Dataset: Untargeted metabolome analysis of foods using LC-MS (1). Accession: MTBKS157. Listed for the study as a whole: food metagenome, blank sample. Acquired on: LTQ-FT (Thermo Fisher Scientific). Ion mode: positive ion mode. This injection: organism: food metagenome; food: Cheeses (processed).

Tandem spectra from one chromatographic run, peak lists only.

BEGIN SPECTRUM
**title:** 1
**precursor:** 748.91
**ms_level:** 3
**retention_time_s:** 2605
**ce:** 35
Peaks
(446.314, 5)
(564.960, 10)
(646.981, 4)
(650.725, 71)
(653.816, 15)
(658.734, 12)
(663.376, 11)
(675.722, 13)
(681.019, 13)
(687.325, 80)
(691.954, 21)
(717.091, 100)
(720.506, 20)
(724.243, 60)
(740.450, 8)
(741.991, 9)
END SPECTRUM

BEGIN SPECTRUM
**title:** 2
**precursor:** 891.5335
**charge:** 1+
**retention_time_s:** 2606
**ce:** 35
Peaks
(326.296, 8)
(452.806, 4)
(453.422, 10)
(521.392, 5)
(532.426, 8)
(538.460, 22)
(549.262, 34)
(566.356, 100)
(663.383, 7)
END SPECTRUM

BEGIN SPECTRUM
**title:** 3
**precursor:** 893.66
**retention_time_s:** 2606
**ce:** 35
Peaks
(326.298, 7)
(453.311, 8)
(454.410, 12)
(532.264, 7)
(533.435, 7)
(538.462, 12)
(539.401, 19)
(549.404, 20)
(550.376, 30)
(551.403, 7)
(566.367, 50)
(567.366, 100)
(568.484, 21)
(804.917, 9)
(843.829, 9)
(846.667, 10)
(850.464, 14)
(875.563, 6)
END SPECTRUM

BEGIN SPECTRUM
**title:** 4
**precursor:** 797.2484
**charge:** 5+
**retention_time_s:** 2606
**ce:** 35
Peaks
(650.629, 14)
(687.300, 11)
(717.188, 14)
(724.069, 42)
(749.007, 87)
(766.726, 100)
(916.319, 26)
(920.530, 47)
(921.513, 11)
(965.256, 30)
(991.598, 13)
(998.239, 41)
(1021.923, 74)
(1913.428, 14)
(1962.209, 10)
(1978.035, 12)
(1985.377, 27)
(1993.806, 16)
END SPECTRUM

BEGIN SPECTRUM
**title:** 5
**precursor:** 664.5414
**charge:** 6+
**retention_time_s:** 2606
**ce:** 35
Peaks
(460.995, 27)
(579.490, 12)
(599.385, 38)
(613.567, 100)
(650.811, 24)
(676.499, 12)
(687.369, 18)
(717.191, 16)
(724.205, 36)
(748.980, 71)
(766.698, 51)
(867.393, 18)
(916.263, 28)
(920.542, 35)
(921.571, 10)
(965.328, 46)
(998.408, 12)
(1021.844, 10)
END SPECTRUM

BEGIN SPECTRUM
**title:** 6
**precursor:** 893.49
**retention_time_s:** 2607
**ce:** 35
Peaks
(326.264, 8)
(327.252, 5)
(453.238, 11)
(454.250, 11)
(521.332, 4)
(522.474, 7)
(532.292, 6)
(533.349, 7)
(538.437, 15)
(539.439, 20)
(549.384, 23)
(550.321, 33)
(551.421, 7)
(566.362, 74)
(567.357, 100)
(568.331, 17)
(664.525, 8)
(874.493, 5)
END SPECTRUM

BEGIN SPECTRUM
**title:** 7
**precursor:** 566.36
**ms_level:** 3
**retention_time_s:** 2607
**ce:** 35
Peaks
(226.036, 5)
(340.231, 5)
(453.311, 18)
(521.505, 5)
(532.349, 20)
(538.457, 25)
(548.626, 12)
(549.343, 100)
END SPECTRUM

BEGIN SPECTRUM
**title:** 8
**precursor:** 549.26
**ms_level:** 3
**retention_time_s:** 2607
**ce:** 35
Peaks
(226.159, 9)
(243.115, 5)
(406.953, 5)
(434.267, 6)
(435.192, 19)
(452.266, 9)
(480.297, 11)
(504.346, 7)
(514.506, 6)
(521.402, 29)
(531.661, 26)
(532.431, 100)
END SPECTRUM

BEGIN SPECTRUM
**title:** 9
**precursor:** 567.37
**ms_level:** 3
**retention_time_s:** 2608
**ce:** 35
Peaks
(341.283, 7)
(453.228, 11)
(454.358, 12)
(522.513, 7)
(532.438, 10)
(533.329, 15)
(538.413, 8)
(539.491, 17)
(549.411, 49)
(550.416, 100)
END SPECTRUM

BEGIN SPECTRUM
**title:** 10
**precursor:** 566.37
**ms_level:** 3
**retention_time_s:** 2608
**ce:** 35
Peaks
(340.206, 8)
(341.212, 5)
(435.138, 4)
(453.235, 19)
(521.359, 8)
(532.400, 31)
(538.423, 28)
(548.638, 15)
(549.433, 100)
END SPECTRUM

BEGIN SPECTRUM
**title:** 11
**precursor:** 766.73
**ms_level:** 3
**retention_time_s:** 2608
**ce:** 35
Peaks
(577.955, 7)
(649.287, 7)
(650.684, 8)
(654.014, 4)
(663.418, 6)
(664.523, 9)
(687.437, 28)
(717.287, 16)
(724.089, 71)
(725.267, 18)
(733.973, 12)
(735.042, 17)
(737.451, 5)
(738.291, 24)
(739.070, 5)
(748.941, 100)
(755.263, 6)
END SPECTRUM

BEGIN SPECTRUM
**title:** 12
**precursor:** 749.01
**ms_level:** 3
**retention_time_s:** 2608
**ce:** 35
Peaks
(423.587, 7)
(474.286, 6)
(519.019, 4)
(558.566, 5)
(614.515, 6)
(650.616, 100)
(658.554, 4)
(680.390, 35)
(687.592, 65)
(688.954, 9)
(709.236, 20)
(716.756, 32)
(717.377, 80)
(719.170, 5)
(724.205, 58)
(724.827, 17)
(737.414, 14)
(738.119, 9)
END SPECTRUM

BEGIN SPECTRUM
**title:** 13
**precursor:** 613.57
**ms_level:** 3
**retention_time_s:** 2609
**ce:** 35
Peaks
(541.512, 4)
(550.033, 22)
(550.983, 6)
(573.817, 10)
(579.639, 56)
(583.155, 7)
(599.412, 100)
(600.150, 17)
END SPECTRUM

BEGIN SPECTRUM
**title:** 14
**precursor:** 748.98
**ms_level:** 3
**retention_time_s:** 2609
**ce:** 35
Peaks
(601.355, 8)
(650.754, 38)
(680.127, 7)
(687.532, 36)
(688.261, 5)
(690.238, 8)
(717.345, 37)
(720.593, 12)
(724.158, 100)
(736.100, 18)
(741.763, 6)
END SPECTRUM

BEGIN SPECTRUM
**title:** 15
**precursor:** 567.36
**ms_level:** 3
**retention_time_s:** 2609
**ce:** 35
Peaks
(341.318, 7)
(435.756, 5)
(453.266, 14)
(454.291, 15)
(522.479, 6)
(532.282, 7)
(533.367, 20)
(538.436, 10)
(539.424, 23)
(549.312, 53)
(550.352, 100)
END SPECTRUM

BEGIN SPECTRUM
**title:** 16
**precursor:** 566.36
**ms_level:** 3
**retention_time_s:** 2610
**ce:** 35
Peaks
(341.382, 5)
(451.386, 5)
(452.784, 4)
(453.408, 17)
(521.453, 5)
(532.434, 24)
(538.424, 30)
(548.696, 10)
(549.349, 100)
END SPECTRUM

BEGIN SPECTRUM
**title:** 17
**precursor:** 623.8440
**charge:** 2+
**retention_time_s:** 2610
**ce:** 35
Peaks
(322.358, 34)
(435.406, 17)
(509.871, 16)
(523.760, 16)
(527.390, 10)
(532.510, 62)
(541.382, 100)
(567.397, 13)
(606.238, 16)
(662.532, 16)
(791.594, 11)
(794.450, 27)
(905.587, 17)
(907.467, 23)
(908.374, 17)
(925.496, 15)
(1018.611, 17)
(1063.567, 21)
END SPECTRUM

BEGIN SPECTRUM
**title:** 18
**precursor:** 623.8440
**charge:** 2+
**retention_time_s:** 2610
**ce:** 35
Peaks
(322.230, 26)
(435.370, 19)
(510.029, 16)
(523.802, 11)
(532.581, 66)
(533.496, 11)
(541.514, 100)
(606.539, 17)
(662.550, 14)
(794.469, 26)
(795.471, 11)
(905.611, 15)
(907.405, 15)
(908.456, 22)
(925.474, 11)
(1018.628, 11)
(1063.689, 18)
(1064.676, 12)
END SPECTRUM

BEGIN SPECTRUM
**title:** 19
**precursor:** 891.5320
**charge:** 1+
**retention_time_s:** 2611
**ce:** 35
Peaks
(326.269, 6)
(453.269, 13)
(521.518, 7)
(532.384, 9)
(538.464, 22)
(549.263, 36)
(566.331, 100)
(663.403, 5)
END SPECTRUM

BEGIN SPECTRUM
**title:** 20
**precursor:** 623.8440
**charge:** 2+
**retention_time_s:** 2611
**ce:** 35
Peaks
(322.260, 41)
(435.406, 18)
(510.076, 21)
(524.104, 26)
(532.300, 49)
(533.022, 55)
(541.330, 100)
(541.994, 56)
(606.113, 14)
(662.538, 13)
(794.544, 18)
(905.564, 20)
(906.634, 17)
(907.455, 24)
(908.460, 23)
(925.468, 15)
(1063.612, 22)
(1064.656, 21)
END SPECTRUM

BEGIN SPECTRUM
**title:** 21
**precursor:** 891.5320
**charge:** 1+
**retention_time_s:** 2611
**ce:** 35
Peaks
(326.199, 7)
(340.262, 4)
(453.304, 13)
(521.356, 6)
(532.259, 10)
(538.385, 18)
(539.458, 4)
(549.292, 38)
(550.365, 9)
(566.351, 100)
(567.355, 25)
(663.509, 5)
(873.636, 4)
(874.599, 4)
END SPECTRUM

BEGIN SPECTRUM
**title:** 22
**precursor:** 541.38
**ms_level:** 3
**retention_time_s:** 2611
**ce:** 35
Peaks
(228.243, 6)
(270.221, 18)
(358.094, 11)
(383.304, 11)
(427.045, 13)
(435.437, 18)
(474.243, 26)
(476.140, 14)
(476.838, 7)
(484.705, 52)
(491.777, 6)
(497.419, 7)
(518.787, 52)
(524.173, 100)
(524.927, 10)
(527.335, 79)
(532.288, 61)
(532.935, 73)
END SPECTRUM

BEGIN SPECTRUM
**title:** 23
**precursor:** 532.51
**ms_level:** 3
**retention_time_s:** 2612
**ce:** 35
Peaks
(270.314, 11)
(324.267, 10)
(383.454, 10)
(409.687, 14)
(410.321, 33)
(418.915, 66)
(427.241, 21)
(438.358, 14)
(467.640, 12)
(483.309, 8)
(497.370, 43)
(498.339, 11)
(510.494, 14)
(515.238, 100)
(515.851, 7)
(518.890, 26)
(523.866, 92)
(524.606, 20)
END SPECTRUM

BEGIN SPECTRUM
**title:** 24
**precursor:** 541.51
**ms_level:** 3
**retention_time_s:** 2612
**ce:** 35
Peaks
(228.025, 15)
(410.167, 10)
(419.147, 14)
(427.520, 11)
(470.980, 55)
(476.105, 27)
(476.978, 15)
(484.812, 43)
(485.704, 9)
(491.790, 12)
(498.282, 16)
(510.474, 9)
(515.497, 11)
(519.265, 19)
(524.101, 100)
(527.362, 99)
(528.146, 24)
(532.775, 61)
END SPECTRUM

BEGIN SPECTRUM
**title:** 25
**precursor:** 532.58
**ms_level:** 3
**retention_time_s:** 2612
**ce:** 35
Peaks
(270.168, 13)
(370.728, 32)
(383.322, 22)
(410.305, 53)
(410.990, 13)
(418.891, 100)
(427.495, 45)
(438.288, 16)
(474.596, 13)
(475.906, 18)
(484.207, 12)
(491.368, 15)
(497.341, 34)
(498.268, 16)
(515.221, 32)
(518.630, 35)
(523.676, 99)
(524.443, 13)
END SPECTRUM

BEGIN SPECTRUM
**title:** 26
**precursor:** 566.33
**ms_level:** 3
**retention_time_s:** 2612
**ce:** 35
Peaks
(225.960, 5)
(340.196, 11)
(341.268, 5)
(451.549, 4)
(452.648, 5)
(453.409, 24)
(521.445, 9)
(532.334, 28)
(538.414, 40)
(548.821, 40)
(549.443, 100)
END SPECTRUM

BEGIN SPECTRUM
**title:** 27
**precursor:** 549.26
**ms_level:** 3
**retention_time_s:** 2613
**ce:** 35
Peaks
(226.172, 4)
(323.315, 5)
(324.110, 5)
(435.295, 12)
(438.329, 5)
(452.360, 8)
(454.491, 4)
(480.133, 14)
(521.422, 38)
(531.613, 23)
(532.443, 100)
END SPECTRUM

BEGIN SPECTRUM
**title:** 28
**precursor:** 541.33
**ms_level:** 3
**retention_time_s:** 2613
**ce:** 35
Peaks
(270.280, 14)
(383.351, 7)
(427.424, 26)
(428.365, 5)
(438.213, 7)
(463.012, 5)
(476.177, 5)
(484.864, 56)
(510.088, 6)
(515.115, 6)
(518.903, 12)
(519.529, 10)
(523.937, 100)
(524.958, 9)
(527.532, 94)
(532.237, 23)
(532.844, 30)
(533.513, 9)
END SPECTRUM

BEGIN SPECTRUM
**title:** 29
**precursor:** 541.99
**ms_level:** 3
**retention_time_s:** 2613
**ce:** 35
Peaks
(270.211, 9)
(418.670, 8)
(427.571, 6)
(428.428, 7)
(468.096, 10)
(471.057, 18)
(476.176, 16)
(476.935, 13)
(484.774, 36)
(485.452, 21)
(497.348, 8)
(515.594, 10)
(523.962, 63)
(524.903, 30)
(527.685, 82)
(528.600, 6)
(532.792, 100)
(533.537, 17)
END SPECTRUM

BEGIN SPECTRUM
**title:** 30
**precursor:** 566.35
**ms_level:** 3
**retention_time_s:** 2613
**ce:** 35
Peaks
(340.301, 5)
(453.208, 16)
(521.342, 4)
(532.434, 20)
(538.358, 26)
(549.287, 100)
END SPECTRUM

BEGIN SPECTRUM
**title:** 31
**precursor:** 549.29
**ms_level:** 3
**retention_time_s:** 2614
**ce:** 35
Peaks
(226.087, 10)
(435.228, 13)
(452.194, 9)
(479.920, 7)
(504.309, 5)
(521.299, 40)
(531.430, 19)
(532.390, 100)
END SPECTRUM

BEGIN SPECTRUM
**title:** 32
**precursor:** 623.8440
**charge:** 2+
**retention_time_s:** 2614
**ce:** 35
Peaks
(322.190, 31)
(435.403, 17)
(509.906, 13)
(523.922, 20)
(527.477, 10)
(532.507, 70)
(541.412, 100)
(567.313, 9)
(606.535, 15)
(662.521, 16)
(791.561, 14)
(794.485, 25)
(905.542, 28)
(907.411, 22)
(908.382, 16)
(925.464, 15)
(1018.624, 22)
(1063.651, 28)
END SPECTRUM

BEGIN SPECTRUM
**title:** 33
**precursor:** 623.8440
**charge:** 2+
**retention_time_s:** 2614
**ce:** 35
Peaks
(322.217, 26)
(435.387, 15)
(510.149, 16)
(523.972, 14)
(532.313, 30)
(533.006, 38)
(541.488, 100)
(567.410, 11)
(606.229, 11)
(662.506, 13)
(794.445, 18)
(795.483, 11)
(905.591, 19)
(907.449, 16)
(908.418, 15)
(925.390, 11)
(1018.644, 11)
(1063.631, 18)
END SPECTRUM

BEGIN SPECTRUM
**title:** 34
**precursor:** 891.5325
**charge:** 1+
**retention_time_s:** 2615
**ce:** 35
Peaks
(326.295, 7)
(340.287, 4)
(453.344, 13)
(521.380, 5)
(532.385, 7)
(538.452, 23)
(549.271, 37)
(566.368, 100)
(663.474, 4)
END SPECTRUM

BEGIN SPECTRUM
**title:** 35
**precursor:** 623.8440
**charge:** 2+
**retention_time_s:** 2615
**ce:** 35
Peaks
(322.240, 23)
(435.356, 11)
(510.047, 13)
(532.354, 28)
(533.045, 36)
(541.538, 100)
(606.582, 11)
(662.471, 9)
(794.392, 16)
(795.430, 13)
(905.583, 13)
(906.801, 11)
(907.471, 14)
(908.408, 14)
(925.484, 9)
(1018.623, 10)
(1063.691, 15)
(1064.677, 10)
END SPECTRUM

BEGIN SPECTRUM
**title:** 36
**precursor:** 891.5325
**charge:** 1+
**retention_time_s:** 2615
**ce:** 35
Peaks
(326.197, 8)
(340.232, 5)
(453.259, 13)
(521.296, 6)
(532.293, 8)
(538.399, 17)
(539.448, 4)
(549.322, 31)
(550.370, 8)
(566.364, 100)
(567.411, 25)
(663.380, 5)
END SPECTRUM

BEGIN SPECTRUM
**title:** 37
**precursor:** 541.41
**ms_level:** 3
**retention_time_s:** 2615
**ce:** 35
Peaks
(228.924, 6)
(270.062, 8)
(342.248, 5)
(418.789, 11)
(427.602, 21)
(438.447, 8)
(458.823, 12)
(470.888, 26)
(476.513, 16)
(484.779, 44)
(491.849, 16)
(497.266, 6)
(515.385, 9)
(518.302, 11)
(518.923, 21)
(524.139, 100)
(527.389, 37)
(532.818, 76)
END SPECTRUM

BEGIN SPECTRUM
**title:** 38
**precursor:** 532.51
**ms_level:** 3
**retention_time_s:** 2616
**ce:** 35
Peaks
(270.191, 8)
(279.117, 8)
(323.954, 9)
(362.343, 13)
(370.798, 7)
(383.354, 19)
(410.174, 27)
(418.810, 46)
(419.594, 12)
(427.377, 37)
(438.181, 8)
(439.247, 8)
(474.837, 8)
(497.379, 28)
(515.263, 100)
(518.817, 29)
(523.732, 24)
(524.555, 8)
END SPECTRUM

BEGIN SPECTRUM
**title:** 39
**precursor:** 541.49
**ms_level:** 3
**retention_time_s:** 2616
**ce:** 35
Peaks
(419.125, 11)
(427.351, 19)
(435.352, 8)
(454.197, 8)
(467.953, 11)
(471.015, 9)
(475.325, 9)
(477.078, 18)
(484.881, 100)
(491.933, 10)
(497.568, 12)
(510.449, 10)
(518.832, 23)
(523.481, 18)
(524.297, 60)
(525.168, 12)
(527.594, 99)
(532.819, 55)
END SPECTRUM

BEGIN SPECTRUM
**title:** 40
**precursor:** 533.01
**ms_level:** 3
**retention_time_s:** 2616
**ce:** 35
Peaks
(324.086, 10)
(358.197, 6)
(361.799, 10)
(383.408, 9)
(410.363, 9)
(419.014, 43)
(427.199, 20)
(438.203, 7)
(476.313, 11)
(476.963, 6)
(488.927, 6)
(497.523, 29)
(498.482, 12)
(510.294, 15)
(515.703, 22)
(518.692, 55)
(523.831, 100)
(524.835, 11)
END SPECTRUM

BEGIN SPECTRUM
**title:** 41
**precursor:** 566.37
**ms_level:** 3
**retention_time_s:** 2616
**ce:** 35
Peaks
(340.254, 5)
(341.132, 4)
(453.360, 16)
(532.395, 20)
(538.412, 26)
(548.635, 11)
(549.423, 100)
END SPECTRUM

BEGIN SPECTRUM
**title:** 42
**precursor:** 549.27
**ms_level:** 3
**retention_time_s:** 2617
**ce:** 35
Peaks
(226.091, 8)
(407.161, 4)
(421.247, 4)
(434.037, 5)
(435.147, 16)
(436.208, 5)
(452.098, 13)
(454.365, 7)
(464.329, 4)
(480.273, 7)
(521.409, 40)
(531.585, 20)
(532.437, 100)
END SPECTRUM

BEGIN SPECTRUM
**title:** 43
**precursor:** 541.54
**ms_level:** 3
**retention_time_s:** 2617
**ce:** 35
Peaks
(427.344, 10)
(438.256, 7)
(470.844, 7)
(475.883, 6)
(476.904, 9)
(484.783, 79)
(485.461, 29)
(491.786, 16)
(506.849, 5)
(518.778, 18)
(519.409, 18)
(523.739, 52)
(524.364, 30)
(524.968, 10)
(527.545, 100)
(528.507, 7)
(532.843, 51)
(533.629, 11)
END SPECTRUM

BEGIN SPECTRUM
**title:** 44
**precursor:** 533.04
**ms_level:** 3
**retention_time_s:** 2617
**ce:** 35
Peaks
(212.331, 14)
(270.253, 19)
(361.985, 13)
(410.197, 14)
(411.042, 13)
(418.641, 60)
(419.574, 30)
(427.884, 67)
(454.598, 8)
(467.753, 8)
(476.247, 15)
(482.467, 9)
(497.513, 30)
(498.552, 12)
(515.529, 37)
(518.482, 44)
(523.810, 100)
(524.699, 41)
END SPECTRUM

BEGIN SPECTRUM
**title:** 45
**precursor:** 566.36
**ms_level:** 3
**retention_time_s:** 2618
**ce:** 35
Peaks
(226.067, 5)
(340.231, 6)
(341.214, 5)
(453.344, 23)
(521.331, 7)
(532.378, 23)
(538.448, 32)
(548.788, 34)
(549.474, 100)
END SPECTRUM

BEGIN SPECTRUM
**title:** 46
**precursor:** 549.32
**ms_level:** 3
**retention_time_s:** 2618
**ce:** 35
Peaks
(225.969, 8)
(323.364, 4)
(434.649, 5)
(435.287, 9)
(452.286, 7)
(454.392, 5)
(480.227, 7)
(521.469, 28)
(531.393, 18)
(532.347, 100)
END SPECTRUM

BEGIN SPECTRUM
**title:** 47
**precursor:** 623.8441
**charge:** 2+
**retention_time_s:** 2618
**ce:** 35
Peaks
(322.295, 30)
(435.379, 18)
(509.911, 17)
(523.796, 14)
(527.371, 11)
(532.513, 69)
(541.395, 100)
(567.329, 12)
(606.313, 19)
(662.514, 16)
(791.553, 11)
(794.400, 21)
(905.605, 24)
(907.413, 23)
(908.428, 16)
(925.485, 9)
(1018.707, 17)
(1063.689, 22)
END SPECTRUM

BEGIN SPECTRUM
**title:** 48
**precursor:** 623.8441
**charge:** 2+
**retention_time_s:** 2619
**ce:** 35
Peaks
(322.254, 28)
(435.424, 16)
(510.022, 19)
(523.971, 16)
(532.341, 34)
(532.964, 39)
(541.566, 100)
(606.598, 10)
(662.519, 13)
(791.539, 11)
(794.469, 22)
(905.587, 14)
(906.808, 11)
(907.649, 14)
(908.439, 12)
(1018.655, 12)
(1063.689, 16)
(1064.584, 11)
END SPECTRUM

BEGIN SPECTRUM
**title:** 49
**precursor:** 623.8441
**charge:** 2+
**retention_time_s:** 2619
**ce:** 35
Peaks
(322.232, 34)
(435.390, 17)
(510.129, 17)
(524.059, 18)
(532.596, 84)
(533.481, 17)
(541.429, 100)
(542.097, 40)
(607.073, 12)
(662.478, 14)
(794.415, 21)
(795.470, 16)
(905.529, 18)
(907.416, 25)
(908.411, 17)
(1018.736, 15)
(1063.603, 24)
(1064.668, 13)
END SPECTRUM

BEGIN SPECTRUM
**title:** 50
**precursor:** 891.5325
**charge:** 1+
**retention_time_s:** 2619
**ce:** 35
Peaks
(326.214, 7)
(340.185, 4)
(453.275, 13)
(521.351, 7)
(532.340, 8)
(538.418, 17)
(539.444, 6)
(549.270, 35)
(550.378, 9)
(566.326, 100)
(567.376, 26)
(663.428, 6)
(874.464, 4)
END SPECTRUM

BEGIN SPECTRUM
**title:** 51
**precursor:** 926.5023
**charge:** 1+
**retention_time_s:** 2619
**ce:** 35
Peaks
(554.407, 6)
(583.505, 6)
(654.538, 9)
(682.441, 100)
(730.359, 4)
(827.564, 5)
END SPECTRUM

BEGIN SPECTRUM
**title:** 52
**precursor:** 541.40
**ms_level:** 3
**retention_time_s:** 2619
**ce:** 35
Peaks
(244.276, 4)
(270.437, 14)
(418.920, 6)
(427.544, 17)
(468.039, 6)
(470.783, 23)
(475.217, 9)
(476.221, 18)
(476.903, 4)
(484.847, 54)
(486.515, 14)
(491.872, 14)
(497.531, 15)
(518.866, 37)
(524.067, 100)
(527.357, 56)
(532.437, 39)
(533.155, 15)
END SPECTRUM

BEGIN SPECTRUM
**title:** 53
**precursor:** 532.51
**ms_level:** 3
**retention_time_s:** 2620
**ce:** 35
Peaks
(210.616, 10)
(253.140, 15)
(270.096, 21)
(353.358, 9)
(383.376, 15)
(392.915, 10)
(401.357, 11)
(410.478, 28)
(418.728, 100)
(427.843, 39)
(452.677, 14)
(467.164, 11)
(476.429, 14)
(497.464, 55)
(515.174, 57)
(519.012, 43)
(523.823, 30)
(524.553, 10)
END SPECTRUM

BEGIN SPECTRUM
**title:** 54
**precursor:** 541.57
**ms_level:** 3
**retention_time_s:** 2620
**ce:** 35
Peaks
(228.223, 6)
(270.172, 15)
(324.030, 7)
(357.009, 5)
(418.875, 6)
(427.851, 15)
(435.268, 6)
(467.848, 6)
(471.194, 6)
(477.001, 13)
(484.896, 44)
(491.814, 10)
(498.477, 8)
(518.824, 14)
(524.282, 60)
(527.537, 100)
(528.270, 5)
(532.761, 49)
END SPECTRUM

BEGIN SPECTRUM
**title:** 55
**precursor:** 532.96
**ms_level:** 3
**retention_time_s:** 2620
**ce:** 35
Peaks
(253.140, 9)
(270.411, 15)
(323.956, 10)
(359.376, 11)
(419.084, 100)
(419.790, 13)
(427.345, 26)
(438.228, 7)
(460.540, 10)
(476.622, 25)
(497.362, 37)
(498.368, 14)
(510.730, 45)
(515.042, 29)
(515.977, 33)
(519.025, 14)
(523.701, 66)
(524.619, 44)
END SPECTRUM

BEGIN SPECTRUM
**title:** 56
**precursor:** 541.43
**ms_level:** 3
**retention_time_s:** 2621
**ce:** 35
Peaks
(228.098, 8)
(418.929, 41)
(427.185, 9)
(427.854, 9)
(463.515, 9)
(470.480, 31)
(476.570, 17)
(485.078, 53)
(493.179, 10)
(497.404, 9)
(498.401, 19)
(501.272, 17)
(518.922, 29)
(524.110, 100)
(525.062, 11)
(527.352, 74)
(528.086, 21)
(532.798, 56)
END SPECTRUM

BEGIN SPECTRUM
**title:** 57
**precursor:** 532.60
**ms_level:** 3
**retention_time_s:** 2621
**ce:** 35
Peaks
(324.014, 11)
(361.991, 10)
(383.287, 11)
(404.843, 10)
(410.656, 26)
(418.825, 90)
(427.496, 87)
(438.148, 20)
(476.260, 26)
(480.412, 18)
(496.265, 17)
(497.555, 81)
(498.310, 21)
(510.289, 47)
(515.207, 49)
(515.982, 16)
(523.777, 100)
(524.460, 33)
END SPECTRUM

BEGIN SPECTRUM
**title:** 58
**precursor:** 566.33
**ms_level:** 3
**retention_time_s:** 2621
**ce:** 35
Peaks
(226.179, 4)
(453.254, 15)
(521.255, 5)
(531.761, 4)
(532.369, 14)
(538.374, 22)
(549.269, 100)
END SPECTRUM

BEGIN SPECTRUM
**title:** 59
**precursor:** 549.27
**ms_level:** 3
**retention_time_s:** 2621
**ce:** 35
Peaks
(226.122, 7)
(434.457, 8)
(435.211, 8)
(452.358, 5)
(480.213, 12)
(521.456, 33)
(531.556, 28)
(532.357, 100)
END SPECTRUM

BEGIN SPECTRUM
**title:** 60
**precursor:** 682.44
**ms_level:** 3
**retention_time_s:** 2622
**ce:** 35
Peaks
(342.186, 6)
(427.385, 6)
(455.314, 24)
(524.323, 7)
(552.275, 14)
(554.378, 10)
(566.373, 8)
(567.494, 6)
(583.445, 60)
(637.436, 6)
(638.477, 6)
(654.472, 100)
(664.500, 12)
(665.416, 32)
END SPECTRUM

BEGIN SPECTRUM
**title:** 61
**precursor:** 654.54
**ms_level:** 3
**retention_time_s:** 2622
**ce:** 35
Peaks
(342.017, 6)
(359.309, 8)
(408.117, 4)
(425.429, 9)
(427.491, 12)
(453.152, 11)
(455.317, 32)
(472.497, 11)
(481.424, 6)
(486.537, 7)
(538.235, 10)
(555.441, 4)
(566.420, 25)
(583.439, 100)
(609.596, 5)
(637.365, 34)
(637.971, 5)
END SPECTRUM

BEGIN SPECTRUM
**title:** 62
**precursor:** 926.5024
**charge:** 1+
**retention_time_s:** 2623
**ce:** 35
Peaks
(554.465, 6)
(583.458, 6)
(654.525, 11)
(682.412, 100)
(827.594, 5)
END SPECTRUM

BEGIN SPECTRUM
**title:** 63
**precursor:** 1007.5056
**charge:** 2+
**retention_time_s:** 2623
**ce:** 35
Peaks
(415.263, 18)
(845.767, 8)
(896.754, 13)
(905.899, 14)
(951.386, 11)
(989.802, 10)
(1389.734, 8)
(1468.733, 8)
(1479.679, 9)
(1581.737, 9)
(1599.784, 79)
(1600.812, 48)
(1965.591, 100)
(1967.068, 10)
(1969.336, 22)
(1973.802, 23)
(1978.128, 29)
(1988.526, 8)
END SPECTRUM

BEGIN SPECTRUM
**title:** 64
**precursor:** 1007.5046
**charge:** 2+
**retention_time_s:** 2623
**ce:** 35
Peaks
(415.253, 20)
(887.728, 9)
(896.706, 18)
(905.523, 12)
(989.729, 8)
(1266.749, 9)
(1275.631, 9)
(1389.650, 8)
(1468.740, 9)
(1479.651, 13)
(1581.842, 10)
(1599.741, 100)
(1600.869, 17)
(1946.725, 9)
(1948.056, 10)
(1952.447, 11)
(1964.380, 19)
(1974.407, 11)
END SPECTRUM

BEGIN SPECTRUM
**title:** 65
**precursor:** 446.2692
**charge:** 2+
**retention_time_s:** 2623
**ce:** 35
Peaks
(326.277, 48)
(566.307, 100)
END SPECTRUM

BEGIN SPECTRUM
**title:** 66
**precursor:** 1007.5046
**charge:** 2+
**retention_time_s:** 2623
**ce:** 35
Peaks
(415.209, 27)
(845.901, 16)
(897.193, 20)
(906.185, 17)
(951.185, 18)
(989.796, 10)
(1468.793, 12)
(1582.829, 11)
(1599.804, 96)
(1600.824, 100)
(1601.797, 34)
(1939.063, 26)
(1949.822, 12)
(1957.258, 13)
(1973.031, 13)
(1976.627, 97)
(1996.259, 18)
(1997.039, 33)
END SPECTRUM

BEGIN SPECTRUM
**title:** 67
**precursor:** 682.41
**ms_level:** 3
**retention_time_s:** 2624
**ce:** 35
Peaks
(342.314, 6)
(427.367, 6)
(455.355, 23)
(524.315, 8)
(552.324, 15)
(554.447, 14)
(566.350, 6)
(567.488, 7)
(583.379, 62)
(585.391, 5)
(637.341, 4)
(638.507, 6)
(654.434, 100)
(664.443, 9)
(665.489, 26)
END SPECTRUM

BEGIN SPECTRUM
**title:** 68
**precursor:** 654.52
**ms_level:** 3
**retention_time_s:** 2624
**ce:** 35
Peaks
(425.324, 7)
(427.361, 5)
(453.197, 15)
(455.330, 22)
(509.500, 9)
(538.190, 6)
(555.541, 5)
(566.102, 23)
(583.433, 100)
(637.587, 20)
END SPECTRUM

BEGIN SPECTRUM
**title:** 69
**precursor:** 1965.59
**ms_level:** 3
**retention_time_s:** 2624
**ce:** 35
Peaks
(1778.276, 16)
(1810.380, 17)
(1886.753, 9)
(1891.697, 6)
(1895.568, 27)
(1900.243, 5)
(1911.340, 7)
(1912.977, 14)
(1914.518, 21)
(1915.751, 23)
(1923.805, 13)
(1926.715, 10)
(1930.610, 17)
(1934.123, 7)
(1939.474, 17)
(1944.326, 100)
(1953.815, 6)
(1960.218, 11)
END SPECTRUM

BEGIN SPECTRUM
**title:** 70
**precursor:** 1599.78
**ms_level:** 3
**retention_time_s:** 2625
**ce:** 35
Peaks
(997.233, 12)
(1007.487, 15)
(1122.033, 13)
(1153.457, 22)
(1160.710, 12)
(1178.580, 13)
(1275.779, 33)
(1311.568, 13)
(1388.922, 29)
(1397.737, 19)
(1486.581, 26)
(1546.592, 16)
(1555.907, 13)
(1563.708, 33)
(1564.869, 15)
(1572.004, 21)
(1581.760, 100)
(1582.860, 34)
END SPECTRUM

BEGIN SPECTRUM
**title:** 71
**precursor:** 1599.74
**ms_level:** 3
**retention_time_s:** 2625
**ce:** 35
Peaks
(910.726, 13)
(1065.351, 16)
(1138.726, 14)
(1142.956, 15)
(1275.548, 20)
(1283.587, 12)
(1370.823, 36)
(1388.658, 50)
(1389.600, 18)
(1451.861, 14)
(1486.879, 18)
(1537.924, 33)
(1546.917, 18)
(1555.445, 19)
(1563.893, 25)
(1564.945, 52)
(1581.876, 100)
(1582.962, 42)
END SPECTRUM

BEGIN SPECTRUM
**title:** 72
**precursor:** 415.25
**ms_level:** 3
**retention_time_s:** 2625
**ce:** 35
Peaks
(183.077, 27)
(188.160, 8)
(205.023, 11)
(211.050, 100)
(318.214, 13)
END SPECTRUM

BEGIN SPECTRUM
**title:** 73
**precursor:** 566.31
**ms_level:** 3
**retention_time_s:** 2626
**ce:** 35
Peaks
(150.194, 12)
(278.997, 5)
(307.180, 5)
(328.322, 11)
(338.913, 7)
(340.131, 9)
(435.334, 7)
(521.211, 17)
(532.489, 57)
(538.433, 33)
(548.700, 19)
(549.486, 100)
END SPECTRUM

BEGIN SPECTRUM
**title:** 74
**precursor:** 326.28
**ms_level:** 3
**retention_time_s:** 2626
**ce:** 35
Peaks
(97.961, 5)
(194.566, 6)
(213.169, 5)
(229.204, 100)
(307.895, 8)
END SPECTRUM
